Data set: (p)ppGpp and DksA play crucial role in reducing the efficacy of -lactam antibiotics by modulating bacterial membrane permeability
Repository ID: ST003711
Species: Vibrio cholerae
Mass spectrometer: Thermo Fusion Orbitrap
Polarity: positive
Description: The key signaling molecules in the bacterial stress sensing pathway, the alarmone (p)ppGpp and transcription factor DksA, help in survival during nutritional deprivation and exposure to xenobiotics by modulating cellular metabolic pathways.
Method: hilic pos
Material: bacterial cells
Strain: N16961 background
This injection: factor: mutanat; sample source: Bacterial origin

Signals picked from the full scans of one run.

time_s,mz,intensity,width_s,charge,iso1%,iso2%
413,436.647,7.5e3,25,-,-,-
413,320.717,7.3e3,18,-,-,-
413,286.238,6.3e3,34,-,-,-
413,289.237,6.2e3,43,-,-,-
413,257.248,6.0e3,41,-,-,-
413,348.759,5.7e3,11,-,-,-
413,334.693,4.7e3,11,-,-,-
413,388.342,4.4e3,9,-,-,-
415,121.086,6.5e4,172,-,-,-
415,667.229,6.0e4,7,-,-,-
415,128.071,4.4e4,7,-,-,-
415,132.088,2.4e4,7,-,-,-
415,273.242,2.3e4,252,-,-,-
415,85.101,1.7e4,122,-,-,-
415,229.059,1.6e4,7,-,-,-
415,360.717,1.2e4,25,-,-,-
415,445.120,1.1e4,81,-,-,-
415,267.014,9.8e3,7,-,-,-
415,310.764,9.4e3,14,-,-,-
415,282.222,7.9e3,48,-,-,-
415,115.075,5.8e3,43,-,-,-
415,173.092,4.6e3,23,-,-,-
417,293.288,3.2e4,160,-,-,-
417,326.738,2.0e4,7,-,-,-
417,400.670,1.6e4,5,-,-,-
417,242.795,1.4e4,14,-,-,-
417,290.800,1.4e4,14,-,-,-
417,244.792,1.1e4,12,-,-,-
417,318.725,1.0e4,7,-,-,-
417,398.673,9.9e3,16,-,-,-
417,374.744,8.3e3,12,-,-,-
417,434.747,7.5e3,14,-,-,-
417,292.798,7.2e3,16,-,-,-
417,180.159,4.6e3,39,-,-,-
419,306.774,6.1e4,9,-,-,-
419,250.808,6.0e4,11,-,-,-
419,638.701,4.5e4,7,-,-,-
419,350.764,3.9e4,9,-,-,-
419,388.720,3.8e4,9,-,-,-
419,450.720,3.6e4,9,-,-,-
419,612.677,3.3e4,9,-,-,-
419,550.677,3.1e4,9,-,-,-
419,324.740,2.7e4,7,-,-,-
419,452.718,2.6e4,7,-,-,-
419,390.718,2.6e4,9,-,-,-
419,614.675,2.5e4,7,-,-,-
419,252.806,2.4e4,9,-,-,-
419,650.633,2.3e4,7,-,-,-
419,552.674,1.8e4,7,-,-,-
419,169.037,1.6e4,9,-,-,-
419,424.697,1.3e4,7,-,-,-
419,196.952,1.2e4,9,-,-,-
419,380.707,1.2e4,11,-,-,-
420,316.786,5.7e4,7,-,-,-
420,476.744,5.6e4,7,-,-,-
420,414.744,4.9e4,7,-,-,-
420,676.657,3.1e4,7,-,-,-
420,378.786,2.8e4,7,-,-,-
420,576.701,2.6e4,7,-,-,-
420,308.772,2.5e4,9,-,-,-
420,370.754,2.5e4,7,-,-,-
420,168.862,2.4e4,9,-,-,-
420,478.742,2.3e4,7,-,-,-
420,289.141,2.3e4,11,-,-,-
420,352.762,2.1e4,9,-,-,-
420,294.929,2.0e4,9,-,-,-
420,416.742,1.9e4,7,-,-,-
420,338.832,1.8e4,7,-,-,-
420,448.741,1.8e4,7,-,-,-
420,414.215,1.7e4,9,-,-,-
420,450.739,1.7e4,7,-,-,-
420,712.633,1.5e4,7,-,-,-
420,357.240,1.1e4,11,-,-,-
420,317.115,1.0e4,11,-,-,-
420,203.086,9.3e3,30,-,-,-
422,348.785,6.6e4,7,-,-,-
422,140.936,5.8e4,7,-,-,-
422,231.099,5.6e4,11,-,-,-
422,276.850,5.2e4,7,-,-,-
422,271.131,5.1e4,12,1,18,-
422,180.872,5.1e4,7,-,-,-
422,304.863,4.1e4,7,-,-,-
422,114.894,4.0e4,9,-,-,-
422,138.919,3.5e4,9,-,-,-
422,414.763,3.4e4,7,-,-,-
422,360.812,3.1e4,7,-,-,-
422,336.853,2.7e4,7,-,-,-
422,458.789,2.1e4,7,-,-,-
422,278.830,2.1e4,7,-,-,-
422,483.076,2.0e4,11,-,-,-
422,79.990,1.9e4,9,-,-,-
424,124.923,5.4e4,7,-,-,-
424,273.110,9.7e3,9,-,-,-
428,668.894,6.3e4,9,-,-,-
429,697.915,5.9e4,7,-,-,-
429,558.936,5.7e4,5,-,-,-
429,574.911,4.7e4,7,-,-,-
429,624.930,2.9e4,12,-,-,-
431,742.967,6.8e4,18,-,-,-
431,625.945,6.4e4,16,-,-,-
431,567.949,6.3e4,11,-,-,-
431,738.917,6.3e4,11,-,-,-
431,820.920,5.7e4,9,-,-,-
431,328.954,5.6e4,21,-,-,-
431,215.125,5.6e4,48,-,-,-
431,686.436,5.5e4,9,-,-,-
431,432.922,5.5e4,11,-,-,-
431,728.916,5.0e4,12,-,-,-
431,794.924,4.9e4,16,-,-,-
431,924.939,4.7e4,12,-,-,-
431,646.913,4.6e4,11,-,-,-
431,492.943,4.6e4,16,-,-,-
431,202.944,4.5e4,12,-,-,-
431,656.914,4.5e4,9,-,-,-
431,543.942,4.4e4,11,-,-,-
431,912.956,4.3e4,18,-,-,-
431,502.940,4.3e4,14,-,-,-
431,706.933,4.0e4,11,-,-,-
431,162.951,3.9e4,14,-,-,-
431,615.912,3.9e4,9,-,-,-
431,727.438,3.8e4,11,-,-,-
431,712.921,3.7e4,19,-,-,-
431,187.026,3.6e4,16,-,-,-
431,246.933,3.6e4,14,-,-,-
431,542.927,3.5e4,7,-,-,-
431,82.945,3.1e4,18,-,-,-
431,801.932,3.0e4,9,-,-,-
431,604.433,3.0e4,11,-,-,-
431,129.957,2.6e4,18,-,-,-
433,707.948,6.4e4,11,-,-,-
433,842.936,5.9e4,12,-,-,-
433,830.952,5.6e4,12,-,-,-
433,810.918,5.4e4,11,-,-,-
433,666.946,5.3e4,14,-,-,-
433,410.957,5.3e4,28,-,-,-
433,584.943,5.0e4,18,-,-,-
433,526.947,4.8e4,11,-,-,-
433,655.467,4.7e4,14,-,-,-
433,486.977,4.6e4,25,-,-,-
433,404.973,4.4e4,23,-,-,-
433,598.991,4.3e4,19,-,-,-
433,690.953,4.2e4,10,-,-,-
433,871.954,4.1e4,14,-,-,-
433,778.472,4.1e4,25,-,-,-
433,568.979,3.9e4,23,-,-,-
433,630.917,3.5e4,7,-,-,-
433,502.971,3.3e4,19,-,-,-
433,328.936,2.6e4,11,-,-,-
433,469.448,2.5e4,11,-,-,-
434,269.039,6.3e4,9,-,-,-
434,879.464,5.7e4,16,-,-,-
434,931.944,5.6e4,14,-,-,-
434,982.979,5.1e4,25,-,-,-
434,270.978,4.9e4,23,-,-,-
434,920.465,4.8e4,18,-,-,-
434,696.469,4.5e4,21,-,-,-
434,737.470,4.5e4,23,-,-,-
434,532.463,4.2e4,23,-,-,-
434,961.467,4.0e4,23,-,-,-
434,731.956,3.8e4,12,-,-,-
434,322.970,3.0e4,21,-,-,-
434,891.444,2.4e4,11,-,-,-
436,551.451,6.6e4,18,-,-,-
436,941.976,5.7e4,21,-,-,-
436,623.955,3.4e4,16,-,-,-
436,553.974,3.3e4,21,-,-,-
436,555.000,3.2e4,25,-,-,-
436,650.982,2.7e4,19,-,-,-
436,840.985,2.4e4,16,-,-,-
436,434.984,2.2e4,26,-,-,-
438,269.049,6.2e4,16,-,-,-
438,186.964,5.6e4,16,-,-,-
438,574.963,4.4e4,26,-,-,-
438,990.488,4.4e4,19,-,-,-
438,104.979,4.3e4,28,-,-,-
438,351.078,2.8e4,11,-,-,-
440,492.960,4.9e4,26,-,-,-
440,733.500,4.5e4,18,-,-,-
440,848.996,3.3e4,14,-,-,-
440,432.896,3.0e4,16,-,-,-
440,738.970,3.0e4,21,-,-,-
440,655.971,2.6e4,19,-,-,-
440,514.867,2.0e4,14,-,-,-
442,848.495,6.7e4,19,-,-,-
442,458.970,5.8e4,28,-,-,-
442,610.496,4.9e4,21,-,-,-
442,656.966,2.9e4,21,-,-,-
442,597.471,2.5e4,14,-,-,-
443,970.997,6.9e4,18,-,-,-
443,106.997,6.8e4,30,-,-,-
443,918.517,6.1e4,16,-,-,-
443,719.975,5.7e4,23,-,-,-
443,518.015,5.6e4,25,-,-,-
443,938.007,5.3e4,14,-,-,-
443,486.990,4.8e4,21,-,-,-
443,187.028,4.4e4,19,-,-,-
443,186.965,4.3e4,23,-,-,-
443,682.022,4.2e4,23,-,-,-
443,543.983,3.9e4,14,-,-,-
443,268.738,3.8e4,25,-,-,-
443,105.006,3.8e4,25,-,-,-
443,351.084,3.3e4,21,-,-,-
443,474.001,3.3e4,26,-,-,-
443,830.994,3.2e4,14,-,-,-
443,502.997,3.1e4,23,-,-,-
443,844.524,3.1e4,14,-,-,-
443,667.492,2.6e4,11,-,-,-
443,717.981,2.5e4,19,-,-,-
443,938.508,2.4e4,11,-,-,-
443,186.845,2.2e4,16,-,-,-
443,515.153,2.1e4,7,-,-,-
445,889.497,5.8e4,19,-,-,-
445,680.518,5.4e4,11,-,-,-
445,478.979,4.8e4,21,-,-,-
447,643.988,3.4e4,18,-,-,-
449,255.157,6.4e4,32,-,-,-
449,666.989,5.8e4,14,-,-,-
449,625.990,5.2e4,18,-,-,-
449,436.013,5.1e4,23,-,-,-
449,584.986,4.9e4,16,-,-,-
449,748.991,4.9e4,14,-,-,-
449,959.519,3.9e4,14,-,-,-
449,635.978,3.1e4,18,-,-,-
449,590.504,2.9e4,19,-,-,-
450,631.506,6.6e4,18,-,-,-
450,268.957,6.3e4,12,-,-,-
450,789.995,5.8e4,14,-,-,-
450,556.511,5.1e4,16,-,-,-
450,994.015,3.9e4,21,-,-,-
450,971.499,3.9e4,14,-,-,-
450,706.000,3.1e4,14,-,-,-
450,301.141,2.5e4,12,-,-,-
450,82.026,1.9e4,16,-,-,-
452,687.001,6.9e4,5,-,-,-
452,851.007,6.6e4,7,-,-,-
452,862.986,5.2e4,5,-,-,-
452,186.318,3.8e4,9,-,-,-
452,444.985,3.6e4,14,-,-,-
452,203.081,1.7e4,12,-,-,-
454,874.968,5.9e4,9,-,-,-
456,273.167,2.2e4,49,-,-,-
457,340.882,5.8e4,7,-,-,-
457,332.895,4.4e4,9,-,-,-
457,422.885,4.2e4,5,-,-,-
457,164.930,3.5e4,18,-,-,-
457,262.982,2.2e4,18,-,-,-
459,292.876,6.6e4,11,-,-,-
459,290.884,5.9e4,9,-,-,-
459,334.874,4.0e4,11,-,-,-
459,146.926,3.8e4,18,-,-,-
459,142.948,3.3e4,19,-,-,-
459,180.978,2.0e4,34,-,-,-
459,414.815,1.8e4,11,-,-,-
459,502.839,1.6e4,9,-,-,-
459,480.857,1.2e4,9,-,-,-
459,542.857,1.2e4,9,-,-,-
459,350.835,1.1e4,11,-,-,-
459,220.941,1.1e4,14,-,-,-
459,396.849,1.1e4,9,-,-,-
459,586.821,1.1e4,9,-,-,-
459,390.853,1.1e4,18,-,-,-
459,670.804,1.0e4,7,-,-,-
459,270.894,9.6e3,18,-,-,-
459,516.834,9.5e3,16,-,-,-
459,354.877,8.5e3,11,-,-,-
459,482.823,7.5e3,11,-,-,-
459,313.199,7.1e3,21,-,-,-
459,462.820,6.9e3,11,-,-,-
459,394.830,4.7e3,18,-,-,-
461,131.118,3.5e4,69,-,-,-
461,284.863,1.6e4,14,-,-,-
461,454.833,1.6e4,12,-,-,-
461,282.897,1.5e4,25,-,-,-
461,392.833,1.4e4,18,-,-,-
461,476.815,1.2e4,12,-,-,-
461,268.902,1.2e4,14,-,-,-
461,560.797,1.2e4,11,-,-,-
461,312.892,1.0e4,16,-,-,-
461,244.871,1.0e4,20,-,-,-
461,644.780,9.7e3,11,-,-,-
461,246.868,7.7e3,20,-,-,-
461,366.892,6.7e3,28,-,-,-
461,576.771,6.6e3,18,-,-,-
461,178.899,6.2e3,21,-,-,-
463,308.850,4.6e4,21,-,-,-
463,399.145,4.0e4,20,1,13,-
463,310.848,2.0e4,16,-,-,-
463,348.869,1.4e4,30,-,-,-
463,154.134,1.3e4,11,-,-,-
463,127.123,1.2e4,30,-,-,-
463,370.851,1.1e4,14,-,-,-
463,324.882,1.0e4,20,-,-,-
463,430.789,9.9e3,20,-,-,-
463,286.860,9.0e3,11,-,-,-
463,660.754,8.2e3,12,-,-,-
463,434.830,7.6e3,23,-,-,-
463,186.918,7.2e3,14,-,-,-
463,157.084,6.7e3,25,-,-,-
463,518.813,6.6e3,16,-,-,-
463,600.816,6.3e3,7,-,-,-
463,496.831,6.2e3,20,-,-,-
463,664.796,5.6e3,7,-,-,-
463,634.730,5.5e3,18,-,-,-
463,195.122,5.3e3,9,-,-,-
463,722.754,5.3e3,18,-,-,-
463,686.778,5.2e3,7,-,-,-
464,266.866,4.3e4,37,-,-,-
464,242.879,3.9e4,27,-,-,-
464,306.858,1.7e4,21,-,-,-
464,202.886,1.6e4,34,-,-,-
464,348.843,1.5e4,18,-,-,-
464,244.876,1.5e4,23,-,-,-
464,138.938,1.3e4,51,-,-,-
464,492.789,1.1e4,20,-,-,-
464,382.783,1.1e4,32,-,-,-
464,368.806,1.1e4,16,-,-,-
464,286.868,9.8e3,25,-,-,-
464,408.807,9.7e3,23,-,-,-
464,638.772,7.6e3,23,-,-,-
464,282.279,7.3e3,73,-,-,-
464,558.831,7.1e3,23,-,-,-
464,263.249,7.1e3,21,-,-,-
464,406.802,6.6e3,25,-,-,-
464,298.097,6.4e3,21,-,-,-
464,238.093,6.0e3,20,-,-,-
464,222.889,5.4e3,23,-,-,-
464,428.810,5.0e3,18,-,-,-
464,220.910,4.4e3,14,-,-,-
466,350.848,1.6e4,23,-,-,-
466,302.834,1.2e4,25,-,-,-
466,354.123,1.2e4,21,-,-,-
466,296.306,1.0e4,34,-,-,-
466,532.808,9.3e3,20,-,-,-
466,554.790,8.7e3,21,-,-,-
466,273.229,7.7e3,11,-,-,-
466,406.827,7.4e3,23,-,-,-
466,366.822,6.2e3,46,-,-,-
466,242.905,6.0e3,21,-,-,-
466,202.892,5.1e3,53,-,-,-
468,300.837,1.8e4,30,-,-,-
468,366.809,1.2e4,23,-,-,-
468,470.807,1.1e4,20,-,-,-
468,528.766,8.1e3,11,-,-,-
468,274.274,6.9e3,108,-,-,-
468,169.037,6.1e3,55,-,-,-
468,468.763,6.0e3,19,-,-,-
468,596.774,5.8e3,11,-,-,-
468,342.848,5.6e3,21,-,-,-
468,170.129,4.8e3,27,-,-,-
468,434.313,4.5e3,12,-,-,-
470,163.061,1.2e4,11,-,-,-
470,384.780,8.5e3,27,-,-,-
470,178.072,8.2e3,9,-,-,-
470,386.825,7.9e3,25,-,-,-
470,344.266,7.6e3,37,-,-,-
470,220.915,6.2e3,37,-,-,-
470,432.786,5.8e3,12,-,-,-
470,129.102,5.5e3,35,-,-,-
470,466.765,5.5e3,23,-,-,-
470,221.138,4.6e3,11,-,-,-
471,186.160,1.7e4,41,-,-,-
471,180.088,8.3e3,9,-,-,-
471,315.212,6.1e3,32,-,-,-
471,650.704,6.0e3,19,-,-,-
471,490.810,5.8e3,21,-,-,-
471,284.876,5.6e3,16,-,-,-
473,376.260,2.1e4,142,-,-,-
473,300.863,1.2e4,44,-,-,-
473,326.822,1.2e4,39,-,-,-
473,262.842,1.1e4,34,-,-,-
473,364.817,1.0e4,23,-,-,-
473,141.139,9.0e3,11,-,-,-
473,195.123,7.5e3,11,-,-,-
473,276.253,7.2e3,27,-,-,-
473,340.856,7.0e3,35,-,-,-
473,570.764,6.0e3,32,-,-,-
473,252.832,5.7e3,21,-,-,-
473,482.757,4.8e3,19,-,-,-
473,347.316,4.6e3,21,-,-,-
475,136.062,6.5e4,159,-,-,-
475,74.097,3.7e4,255,-,-,-
475,324.824,2.9e4,41,-,-,-
475,258.853,2.6e4,46,-,-,-
475,318.808,1.1e4,46,-,-,-
475,318.803,1.1e4,21,-,-,-
475,320.800,9.2e3,25,-,-,-
475,654.746,7.2e3,30,-,-,-
475,444.783,6.7e3,30,-,-,-
475,302.842,6.7e3,50,-,-,-
475,360.801,6.0e3,9,-,-,-
475,358.822,5.7e3,39,-,-,-
475,442.739,5.3e3,30,-,-,-
475,574.806,5.0e3,27,-,-,-
477,260.845,1.7e4,34,-,-,-
477,152.092,1.6e4,9,-,-,-
477,271.131,1.1e4,227,-,-,-
477,398.757,1.0e4,37,-,-,-
477,195.123,8.4e3,12,-,-,-
477,364.843,7.9e3,43,-,-,-
477,290.269,7.6e3,23,-,-,-
